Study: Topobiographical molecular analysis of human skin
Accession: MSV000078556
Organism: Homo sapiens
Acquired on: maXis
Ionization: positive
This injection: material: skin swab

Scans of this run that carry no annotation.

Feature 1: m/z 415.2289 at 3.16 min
{404.232, 1000}
{404.733, 721}
{133.085, 628}
{412.746, 606}
{413.245, 580}
{274.139, 336}
{177.111, 213}
{296.153, 212}
{263.147, 199}
{252.125, 157}
{405.236, 156}
{285.161, 144}
{241.133, 136}
{393.209, 136}

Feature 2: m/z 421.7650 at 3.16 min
{415.223, 1000}
{412.745, 600}
{415.725, 331}
{404.232, 262}
{413.246, 247}
{404.733, 110}
{133.085, 92}
{413.746, 86}
{416.224, 81}
{391.190, 59}
{252.125, 46}
{349.182, 45}
{296.153, 39}
{347.166, 36}

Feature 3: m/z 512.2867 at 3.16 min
{512.281, 1000}
{501.289, 473}
{501.792, 461}
{509.802, 382}
{510.303, 283}
{133.084, 258}
{502.291, 182}
{177.109, 173}
{437.238, 173}
{349.184, 171}
{457.256, 97}
{239.143, 95}
{393.208, 92}
{217.104, 80}

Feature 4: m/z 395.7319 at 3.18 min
{395.728, 1000}
{133.085, 923}
{384.736, 876}
{210.115, 829}
{188.102, 787}
{384.232, 780}
{177.111, 717}
{166.089, 628}
{254.140, 608}
{232.128, 483}
{385.237, 442}
{144.075, 359}
{221.137, 338}
{199.127, 312}

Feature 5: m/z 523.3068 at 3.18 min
{523.302, 1000}
{512.281, 237}
{520.795, 230}
{512.781, 159}
{133.085, 143}
{520.264, 79}
{195.119, 76}
{521.296, 76}
{243.123, 69}
{513.289, 60}
{501.794, 55}
{501.282, 53}
{283.176, 51}
{134.089, 47}

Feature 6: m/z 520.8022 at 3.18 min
{512.279, 1000}
{509.797, 510}
{512.782, 417}
{133.086, 232}
{501.289, 214}
{510.301, 212}
{518.311, 201}
{501.791, 199}
{513.282, 195}
{448.258, 183}
{518.814, 145}
{239.146, 141}
{195.120, 129}
{426.239, 125}

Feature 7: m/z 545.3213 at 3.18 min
{534.295, 1000}
{542.804, 642}
{543.305, 598}
{534.796, 451}
{542.277, 341}
{543.809, 296}
{535.298, 221}
{133.084, 163}
{177.112, 140}
{535.798, 110}
{393.208, 103}
{261.129, 94}
{349.179, 93}
{243.122, 86}

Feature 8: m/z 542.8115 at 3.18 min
{534.294, 1000}
{531.816, 521}
{534.796, 499}
{532.317, 344}
{540.331, 271}
{523.300, 256}
{540.834, 223}
{133.085, 183}
{523.806, 178}
{535.294, 167}
{532.817, 136}
{524.306, 124}
{177.111, 101}
{155.068, 90}

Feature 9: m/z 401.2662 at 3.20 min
{395.225, 1000}
{392.747, 937}
{384.236, 549}
{393.248, 505}
{395.725, 369}
{133.085, 202}
{393.714, 151}
{384.736, 145}
{177.111, 142}
{396.230, 102}
{243.149, 100}
{254.138, 93}
{221.137, 87}
{393.750, 80}

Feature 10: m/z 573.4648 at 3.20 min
{287.232, 1000}
{184.168, 889}
{288.235, 291}
{573.458, 231}
{185.171, 106}
{127.110, 102}
{289.235, 25}
{494.304, 23}
{553.770, 23}
{195.121, 22}
{243.236, 21}
{133.087, 20}
{567.812, 20}

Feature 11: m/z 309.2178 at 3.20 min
{309.215, 1000}
{206.151, 377}
{251.209, 333}
{184.166, 170}
{252.218, 120}
{126.049, 93}
{291.140, 83}
{120.077, 78}
{209.126, 65}
{207.152, 62}
{274.094, 62}
{137.056, 60}
{122.063, 57}
{127.056, 57}

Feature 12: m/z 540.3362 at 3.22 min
{534.293, 1000}
{531.816, 891}
{540.330, 656}
{534.796, 550}
{532.316, 407}
{523.303, 328}
{133.084, 279}
{393.209, 228}
{523.811, 220}
{532.824, 208}
{437.236, 194}
{535.293, 159}
{305.152, 146}
{459.221, 125}

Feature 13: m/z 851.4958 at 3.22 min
{851.484, 1000}
{849.451, 246}
{133.085, 201}
{631.356, 170}
{343.100, 138}
{137.058, 128}
{309.186, 114}
{371.217, 114}
{481.270, 107}
{304.196, 90}
{155.073, 86}
{189.120, 86}
{238.063, 86}
{586.303, 86}

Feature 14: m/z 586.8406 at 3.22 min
{586.833, 1000}
{578.318, 511}
{575.841, 370}
{584.356, 365}
{576.342, 293}
{584.858, 257}
{578.820, 207}
{579.323, 157}
{261.127, 153}
{567.327, 127}
{576.846, 119}
{305.155, 109}
{133.085, 108}
{393.211, 103}

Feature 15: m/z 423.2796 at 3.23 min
{417.238, 1000}
{414.761, 880}
{415.262, 472}
{417.740, 354}
{406.247, 351}
{423.273, 295}
{133.085, 214}
{406.750, 174}
{177.111, 146}
{415.223, 120}
{221.137, 96}
{415.763, 94}
{276.153, 93}
{418.240, 80}

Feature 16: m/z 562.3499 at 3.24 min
{556.310, 1000}
{553.831, 768}
{562.342, 752}
{556.808, 635}
{554.332, 622}
{545.317, 380}
{554.830, 273}
{557.310, 207}
{545.817, 181}
{393.208, 163}
{349.182, 159}
{261.129, 108}
{555.328, 104}
{305.155, 95}

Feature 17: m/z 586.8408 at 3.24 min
{586.832, 1000}
{578.318, 521}
{584.353, 426}
{575.838, 381}
{578.824, 323}
{584.858, 258}
{576.347, 224}
{567.324, 190}
{305.156, 148}
{393.205, 119}
{437.240, 114}
{481.255, 114}
{576.846, 112}
{133.087, 111}

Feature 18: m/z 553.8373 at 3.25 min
{545.315, 1000}
{545.818, 473}
{133.085, 305}
{177.112, 206}
{546.323, 205}
{111.042, 116}
{393.208, 113}
{437.234, 112}
{349.186, 99}
{305.156, 92}
{137.057, 80}
{552.301, 80}
{195.122, 78}
{327.189, 72}

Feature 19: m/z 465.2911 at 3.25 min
{456.772, 1000}
{459.250, 696}
{465.285, 442}
{457.273, 386}
{459.750, 270}
{448.259, 172}
{133.084, 107}
{448.760, 107}
{457.774, 102}
{460.250, 79}
{391.194, 66}
{177.111, 57}
{393.210, 48}
{435.217, 39}

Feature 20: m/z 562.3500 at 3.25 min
{556.306, 1000}
{553.831, 908}
{562.342, 828}
{556.807, 608}
{554.332, 438}
{133.085, 254}
{557.311, 243}
{437.236, 233}
{545.819, 210}
{393.207, 188}
{545.321, 178}
{554.834, 158}
{261.128, 128}
{305.158, 119}

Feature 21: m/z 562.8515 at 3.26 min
{556.307, 1000}
{554.332, 678}
{553.829, 609}
{556.809, 372}
{562.847, 362}
{557.313, 244}
{545.317, 220}
{133.084, 173}
{393.207, 169}
{554.832, 140}
{437.235, 115}
{481.261, 111}
{305.156, 96}
{545.815, 91}

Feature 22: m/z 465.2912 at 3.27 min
{456.772, 1000}
{459.250, 721}
{465.285, 486}
{459.750, 372}
{457.273, 341}
{448.258, 305}
{448.759, 133}
{133.085, 127}
{457.775, 87}
{177.111, 80}
{296.152, 52}
{449.261, 49}
{460.251, 48}
{435.219, 45}

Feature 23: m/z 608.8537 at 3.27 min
{608.846, 1000}
{606.369, 485}
{600.331, 389}
{597.854, 361}
{606.870, 360}
{600.837, 241}
{598.360, 174}
{133.084, 173}
{437.233, 143}
{393.207, 95}
{598.857, 79}
{589.345, 65}
{305.157, 62}
{349.177, 59}

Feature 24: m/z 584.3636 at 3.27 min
{575.841, 1000}
{578.319, 954}
{576.342, 572}
{578.821, 527}
{576.845, 238}
{133.084, 179}
{437.234, 164}
{579.320, 156}
{393.208, 155}
{567.330, 147}
{567.833, 145}
{349.182, 109}
{577.347, 101}
{111.041, 85}

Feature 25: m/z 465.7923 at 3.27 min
{456.771, 1000}
{459.248, 895}
{457.273, 542}
{459.749, 493}
{448.256, 374}
{465.788, 285}
{457.771, 240}
{133.084, 207}
{449.259, 141}
{393.208, 125}
{448.763, 109}
{263.149, 108}
{375.200, 90}
{359.721, 89}

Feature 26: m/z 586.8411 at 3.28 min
{586.833, 1000}
{578.320, 400}
{584.355, 365}
{575.843, 293}
{578.821, 216}
{584.858, 199}
{576.342, 162}
{133.085, 141}
{576.845, 112}
{567.330, 88}
{437.234, 79}
{579.322, 76}
{393.209, 65}
{305.158, 50}

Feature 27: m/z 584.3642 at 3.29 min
{584.356, 1000}
{578.322, 912}
{575.843, 838}
{576.343, 435}
{578.822, 432}
{133.085, 225}
{576.845, 207}
{567.328, 176}
{437.233, 173}
{579.320, 158}
{393.209, 147}
{481.262, 135}
{567.830, 118}
{261.129, 102}

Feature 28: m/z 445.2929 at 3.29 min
{439.252, 1000}
{436.774, 842}
{445.289, 657}
{437.276, 550}
{439.752, 271}
{133.085, 261}
{428.260, 223}
{428.762, 193}
{437.778, 111}
{177.111, 104}
{437.737, 97}
{434.760, 96}
{298.166, 80}
{221.138, 76}

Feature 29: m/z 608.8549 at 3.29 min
{600.334, 1000}
{606.370, 888}
{133.085, 852}
{606.869, 590}
{598.357, 575}
{600.835, 455}
{597.857, 432}
{177.111, 336}
{601.340, 272}
{393.206, 262}
{589.339, 252}
{155.070, 242}
{481.261, 224}
{239.149, 216}

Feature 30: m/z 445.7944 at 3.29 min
{439.252, 1000}
{436.773, 918}
{437.276, 520}
{428.259, 324}
{439.753, 287}
{445.791, 276}
{437.774, 204}
{133.085, 202}
{177.110, 159}
{428.764, 141}
{232.124, 126}
{221.139, 98}
{219.121, 74}
{440.256, 73}
